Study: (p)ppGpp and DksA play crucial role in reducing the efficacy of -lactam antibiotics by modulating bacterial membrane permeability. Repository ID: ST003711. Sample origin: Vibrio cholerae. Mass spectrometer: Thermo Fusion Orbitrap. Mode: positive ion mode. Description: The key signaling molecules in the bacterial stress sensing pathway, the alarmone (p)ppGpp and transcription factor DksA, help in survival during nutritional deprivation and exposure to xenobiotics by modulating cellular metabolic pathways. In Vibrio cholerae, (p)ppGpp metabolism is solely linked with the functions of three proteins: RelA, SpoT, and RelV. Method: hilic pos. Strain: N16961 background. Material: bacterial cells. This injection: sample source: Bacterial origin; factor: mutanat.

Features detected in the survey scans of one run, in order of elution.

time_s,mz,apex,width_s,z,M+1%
408,153.127,5.8e3,27,-,-
408,364.712,5.5e3,18,-,-
410,286.784,2.7e4,32,-,-
410,270.810,2.5e4,30,-,-
410,406.743,1.7e4,32,-,-
410,344.743,1.7e4,28,-,-
410,309.108,1.3e4,11,-,-
410,360.717,1.3e4,21,-,-
410,127.123,1.3e4,34,-,-
410,272.808,1.3e4,20,-,-
410,362.714,1.2e4,28,-,-
410,306.787,1.1e4,18,-,-
410,384.696,1.1e4,20,-,-
410,107.070,1.0e4,87,-,-
410,382.699,1.0e4,18,-,-
410,151.097,8.9e3,50,-,-
410,293.175,8.9e3,51,-,-
410,328.769,8.3e3,28,-,-
410,480.676,7.4e3,20,-,-
410,145.108,7.0e3,7,-,-
410,404.699,6.8e3,20,-,-
410,520.629,6.5e3,12,-,-
410,482.673,6.2e3,25,-,-
410,418.676,6.0e3,21,-,-
410,98.071,5.9e3,28,-,-
410,422.670,5.6e3,14,-,-
410,139.075,5.3e3,18,-,-
410,276.196,5.3e3,28,-,-
410,438.644,5.2e3,12,-,-
411,196.878,7.4e4,34,-,-
411,237.090,2.8e4,9,-,-
411,464.143,2.7e4,53,-,-
411,180.904,1.8e4,34,-,-
411,308.784,1.1e4,20,-,-
411,322.761,1.0e4,30,-,-
411,254.837,1.0e4,14,-,-
411,251.205,9.0e3,55,-,-
411,186.828,7.6e3,21,-,-
411,176.093,6.9e3,12,-,-
411,216.226,6.8e3,34,-,-
411,392.767,6.6e3,21,-,-
411,334.303,6.4e3,39,-,-
411,444.699,6.2e3,28,-,-
411,187.126,6.1e3,41,-,-
411,282.279,6.0e3,39,-,-
411,436.647,5.8e3,21,-,-
411,330.766,5.6e3,23,-,-
411,235.190,5.4e3,28,-,-
411,494.606,5.3e3,12,-,-
411,348.738,5.2e3,18,-,-
411,294.790,5.2e3,11,-,-
413,149.023,2.5e4,106,-,-
413,215.175,1.2e4,7,-,-
413,71.086,1.1e4,87,-,-
413,300.753,7.3e3,14,-,-
413,290.269,7.1e3,39,-,-
413,199.039,6.3e3,28,-,-
413,89.060,6.1e3,46,-,-
413,444.405,5.1e3,21,-,-
415,689.211,6.9e4,9,-,-
415,419.316,5.4e4,73,-,-
415,72.081,4.5e4,27,-,-
415,779.118,4.3e4,7,-,-
415,229.059,2.8e4,7,-,-
415,649.219,2.6e4,7,-,-
415,841.118,2.5e4,7,-,-
415,763.144,2.1e4,7,-,-
415,129.102,2.0e4,9,-,-
415,781.115,1.9e4,7,-,-
415,267.014,1.4e4,7,-,-
415,825.144,1.3e4,7,-,-
415,853.050,9.8e3,7,-,-
415,274.274,9.0e3,51,-,-
415,302.751,8.2e3,18,-,-
415,252.181,8.0e3,44,-,-
415,213.085,7.9e3,7,-,-
415,116.017,6.7e3,34,-,-
415,173.092,6.7e3,7,-,-
415,218.860,5.4e3,14,-,-
417,279.159,5.2e4,115,-,-
417,289.274,2.3e4,119,1,25
417,251.041,1.2e4,7,-,-
417,283.224,1.1e4,43,-,-
417,306.300,8.9e3,44,-,-
417,172.153,6.7e3,43,-,-
417,244.787,6.2e3,21,-,-
417,164.136,5.3e3,32,-,-
418,279.093,4.9e4,349,-,-
418,304.248,2.0e4,94,-,-
418,144.928,1.9e4,18,-,-
418,297.240,1.7e4,46,-,-
418,141.164,1.5e4,50,-,-
418,445.120,1.3e4,65,-,-
418,247.227,1.3e4,50,-,-
418,249.064,1.2e4,9,-,-
418,96.922,1.1e4,30,-,-
418,146.165,1.1e4,32,-,-
418,104.992,9.9e3,37,-,-
418,205.086,8.7e3,43,-,-
418,217.107,7.7e3,53,-,-
418,465.144,7.6e3,32,-,-
418,263.249,7.4e3,39,-,-
418,274.827,7.3e3,16,-,-
418,327.008,6.4e3,41,-,-
418,611.185,6.2e3,30,-,-
418,86.097,6.0e3,35,-,-
420,293.288,3.9e4,119,-,-
420,279.272,3.8e4,108,-,-
420,85.101,1.9e4,48,-,-
420,234.834,1.7e4,21,-,-
420,308.767,1.7e4,18,-,-
420,310.764,1.3e4,16,-,-
420,318.725,1.0e4,18,-,-
420,260.761,9.8e3,16,-,-
420,276.253,9.5e3,53,-,-
420,336.691,9.4e3,9,-,-
420,262.758,8.9e3,20,-,-
420,226.821,8.7e3,23,-,-
420,337.314,7.9e3,39,-,-
420,364.733,7.6e3,18,-,-
420,99.081,7.6e3,43,-,-
420,408.723,7.5e3,16,-,-
420,228.818,6.7e3,21,-,-
420,286.238,6.2e3,35,-,-
420,111.117,6.1e3,20,-,-
420,125.071,5.8e3,28,-,-
420,142.035,5.8e3,30,-,-
420,546.653,5.4e3,11,-,-
422,324.740,3.0e4,7,-,-
422,326.738,2.1e4,14,-,-
422,242.795,2.1e4,9,-,-
422,424.697,1.7e4,7,-,-
422,400.671,1.6e4,7,-,-
422,426.694,1.6e4,7,-,-
422,372.746,1.6e4,5,-,-
422,290.800,1.6e4,20,-,-
422,244.792,1.5e4,9,-,-
422,398.673,1.5e4,5,-,-
422,196.952,9.8e3,35,-,-
422,292.798,8.0e3,18,-,-
424,250.808,6.8e4,12,-,-
424,306.774,6.7e4,12,-,-
424,350.764,4.1e4,12,-,-
424,388.720,4.0e4,9,-,-
424,450.720,3.7e4,12,-,-
424,612.677,3.5e4,12,-,-
424,576.701,3.5e4,11,-,-
424,550.677,3.3e4,9,-,-
424,308.772,3.2e4,12,-,-
424,390.718,3.1e4,7,-,-
424,650.633,2.8e4,11,-,-
424,452.718,2.6e4,11,-,-
424,252.806,2.5e4,12,-,-
424,352.762,2.3e4,14,-,-
424,652.631,2.2e4,9,-,-
424,678.655,2.1e4,11,-,-
424,614.675,2.1e4,11,-,-
424,169.037,2.1e4,14,-,-
424,586.653,1.7e4,11,-,-
424,738.657,1.3e4,11,-,-
424,312.808,1.2e4,11,-,-
426,316.786,7.1e4,11,-,-
426,231.099,6.3e4,14,-,-
426,476.744,5.9e4,11,-,-
426,414.744,4.9e4,11,-,-
426,638.701,4.7e4,11,-,-
426,234.840,4.3e4,11,-,-
426,378.786,3.6e4,11,-,-
426,168.862,3.0e4,12,-,-
426,676.657,3.0e4,11,-,-
426,370.754,2.9e4,11,2,28
426,478.742,2.9e4,11,-,-
426,278.830,2.7e4,11,-,-
426,453.167,2.7e4,14,-,-
426,640.699,2.5e4,11,-,-
426,338.832,2.3e4,11,-,-
426,416.742,2.1e4,11,-,-
426,552.674,2.1e4,11,-,-
426,294.929,2.0e4,12,-,-
426,514.700,2.0e4,11,-,-
426,512.721,2.0e4,11,-,-
426,578.698,1.6e4,11,-,-
426,438.788,1.4e4,11,-,-
426,273.110,1.4e4,11,-,-
426,712.633,1.2e4,11,-,-
426,374.905,9.5e3,21,-,-
427,532.807,7.8e4,11,-,-
427,488.836,6.7e4,11,-,-
427,140.936,6.5e4,9,-,-
427,271.131,6.2e4,14,-,-
427,304.863,5.3e4,7,-,-
427,572.742,4.6e4,7,-,-
427,406.827,4.3e4,9,-,-
427,446.762,4.2e4,9,-,-
427,534.786,4.1e4,9,-,-
427,194.905,3.6e4,9,-,-
427,114.894,3.5e4,14,-,-
427,476.763,3.1e4,9,-,-
427,360.812,3.0e4,9,-,-
427,610.698,2.6e4,7,-,-
427,636.722,2.5e4,9,-,-
427,756.679,1.5e4,7,-,-
427,518.811,1.4e4,9,-,-
427,357.240,1.4e4,11,-,-
427,329.173,1.3e4,16,-,-
427,116.891,1.3e4,12,-,-
427,318.784,1.2e4,9,-,-
427,436.809,1.2e4,7,-,-
427,136.847,1.1e4,7,-,-
427,201.089,8.5e3,11,-,-
427,278.952,8.0e3,9,-,-
429,418.854,7.9e4,9,-,-
429,348.785,7.7e4,9,-,-
429,428.796,7.5e4,9,-,-
429,310.847,7.2e4,9,-,-
429,570.763,7.1e4,7,-,-
429,670.719,7.0e4,5,-,-
429,474.784,7.0e4,9,-,-
429,276.851,7.0e4,9,-,-
429,516.831,7.0e4,7,-,-
429,180.872,6.9e4,9,-,-
429,266.839,6.8e4,9,-,-
429,474.765,6.4e4,9,-,-
429,388.861,6.3e4,9,-,-
429,124.923,6.3e4,9,-,-
429,432.851,6.1e4,9,-,-
429,512.874,5.8e4,7,-,-
429,672.698,5.5e4,7,-,-
429,294.880,5.1e4,9,-,-
429,614.808,5.0e4,7,-,-
429,634.742,4.8e4,9,-,-
429,634.761,4.8e4,7,-,-
429,376.826,4.7e4,9,-,-
429,376.807,4.7e4,9,-,-
429,608.719,4.7e4,7,-,-
429,350.783,4.2e4,9,-,-
429,138.920,4.2e4,11,-,-
429,336.872,4.2e4,9,-,-
429,654.743,3.7e4,7,-,-
429,336.853,3.6e4,9,-,-
429,414.762,3.6e4,11,-,-
429,268.837,3.5e4,9,-,-
429,278.866,3.3e4,7,-,-
429,510.742,3.3e4,7,-,-
429,483.076,3.0e4,12,-,-
429,616.788,2.8e4,7,-,-
429,434.830,2.7e4,11,-,-
429,210.873,2.6e4,9,-,-
429,79.990,2.6e4,11,-,-
429,289.141,2.3e4,14,-,-
429,574.721,2.3e4,9,-,-
429,448.741,2.3e4,11,-,-
429,458.789,2.2e4,9,-,-
429,552.810,2.1e4,9,-,-
429,448.759,2.1e4,7,-,-
429,514.872,1.9e4,7,-,-
429,536.766,1.9e4,9,-,-
429,450.739,1.9e4,9,-,-
429,606.757,1.8e4,7,-,-
429,408.806,1.7e4,9,-,-
429,556.766,1.7e4,7,-,-
429,656.723,1.6e4,7,-,-
429,392.907,1.5e4,12,-,-
429,400.882,1.3e4,7,-,-
429,312.827,1.1e4,7,-,-
429,457.271,1.1e4,11,-,-
429,748.628,1.1e4,7,-,-
429,343.225,1.1e4,9,-,-
429,658.702,9.9e3,9,-,-
429,140.918,7.4e3,9,-,-
431,674.678,4.0e4,9,-,-
431,454.833,3.5e4,11,-,-
431,416.895,3.3e4,9,-,-
431,414.215,1.7e4,12,-,-
431,317.115,1.4e4,11,-,-
431,470.864,1.3e4,9,-,-
433,302.905,7.3e4,11,-,-
433,356.856,7.3e4,9,-,-
433,276.908,4.2e4,7,-,-
433,204.928,4.1e4,5,-,-
433,258.878,3.8e4,5,-,-
433,456.812,2.0e4,11,-,-
434,72.081,5.4e4,5,-,-
434,89.107,4.1e4,5,-,-
436,142.948,5.4e4,19,-,-
436,422.885,5.2e4,7,-,-
438,438.916,7.8e4,16,-,-
438,586.891,7.6e4,14,-,-
438,164.930,7.5e4,9,-,-
438,432.922,6.9e4,12,-,-
438,646.913,6.7e4,7,-,-
438,202.943,6.7e4,18,-,-
438,492.908,6.6e4,12,-,-
438,602.923,5.5e4,12,-,-
438,520.945,4.6e4,12,-,-
438,788.937,4.6e4,12,-,-
438,246.933,4.4e4,16,-,-
438,870.940,4.3e4,12,-,-
438,620.888,3.4e4,12,-,-
438,162.951,3.1e4,16,-,-
438,684.925,3.0e4,12,-,-
438,82.945,2.9e4,7,-,-
438,548.915,2.7e4,12,-,-
440,760.932,7.9e4,11,-,-
440,625.945,7.6e4,9,-,-
440,592.452,7.5e4,9,-,-
440,686.436,7.5e4,9,-,-
440,510.450,7.1e4,11,-,-
440,742.967,6.7e4,12,-,-
440,794.923,6.3e4,11,-,-
440,727.438,6.2e4,9,2,92
440,861.922,6.0e4,9,-,-
440,584.944,5.7e4,9,-,-
440,850.443,5.6e4,9,-,-
440,809.441,5.4e4,9,2,134
440,719.928,5.4e4,9,-,-
440,712.921,5.2e4,11,-,-
440,706.933,4.8e4,12,-,-
440,630.917,4.6e4,12,-,-
440,467.102,4.5e4,18,-,-
440,526.947,4.3e4,9,-,-
440,510.938,3.9e4,12,-,-
440,784.893,3.5e4,12,-,-
440,984.927,3.3e4,9,-,-
440,482.943,3.1e4,12,-,-
440,608.935,2.9e4,12,-,-
440,522.430,2.7e4,11,-,-
440,600.969,2.4e4,12,-,-
441,633.454,8.0e4,9,-,-
441,555.967,7.6e4,9,-,-
441,502.940,7.2e4,9,-,-
441,707.949,7.1e4,9,-,-
441,820.920,6.7e4,9,-,-
441,830.952,6.6e4,9,-,-
441,789.951,6.3e4,9,-,-
441,567.949,5.9e4,7,-,-
441,842.936,5.8e4,9,-,-
441,902.923,5.4e4,9,-,-
441,410.957,4.7e4,11,-,-
441,768.439,4.6e4,9,-,-
441,649.952,4.4e4,9,-,-
441,924.938,4.0e4,9,-,-
441,568.980,3.5e4,7,-,-
441,366.950,2.8e4,12,-,-
441,104.982,2.8e4,14,-,-
441,516.922,2.1e4,12,-,-
443,900.975,7.9e4,9,-,-
443,270.175,7.8e4,11,-,-
443,267.830,7.6e4,11,-,-
443,486.488,7.2e4,7,-,-
443,859.973,7.2e4,7,-,-
443,960.965,7.2e4,7,-,-
443,908.484,6.9e4,7,-,-
443,931.944,6.3e4,9,-,-
443,520.482,6.2e4,9,-,-
443,602.485,6.1e4,7,-,-
443,879.464,5.4e4,7,-,-
443,871.954,5.0e4,7,-,-
443,328.954,4.7e4,12,-,-
443,655.467,4.6e4,9,-,-
443,574.963,4.6e4,7,-,-
443,502.971,4.5e4,12,-,-
443,532.463,4.5e4,9,-,-
443,598.990,4.4e4,11,-,-
443,270.978,4.0e4,14,-,-
443,573.464,4.0e4,7,-,-
443,486.977,3.7e4,11,-,-
443,269.258,3.5e4,11,-,-
443,891.444,3.4e4,9,2,114
443,328.936,2.4e4,12,-,-
445,434.963,7.8e4,16,-,-
445,514.925,7.4e4,12,-,-
445,858.994,7.3e4,5,-,-
445,792.965,7.2e4,9,-,-
445,186.964,6.3e4,12,-,-
445,516.966,5.9e4,12,-,-
445,576.479,5.6e4,9,-,-
445,104.979,5.5e4,12,-,-
445,763.944,5.0e4,9,-,-
445,868.960,4.7e4,12,-,-
445,780.984,4.5e4,7,-,-
445,492.943,3.9e4,12,-,-
445,845.947,3.8e4,7,-,-
447,558.936,7.1e4,12,-,-
447,517.935,7.0e4,12,-,-
447,652.920,5.9e4,14,-,-
447,824.913,5.6e4,12,-,-
447,532.961,5.2e4,14,-,-
447,105.006,3.3e4,14,-,-
447,974.925,2.9e4,12,-,-
447,270.912,2.6e4,16,-,-
447,130.958,2.6e4,16,-,-
448,318.900,7.7e4,5,-,-
448,348.926,6.8e4,5,-,-
448,215.125,6.0e4,25,-,-
448,308.908,3.6e4,5,-,-
450,292.876,7.1e4,7,-,-
450,290.884,6.3e4,5,-,-
450,146.926,5.4e4,9,-,-
450,334.874,4.3e4,5,-,-
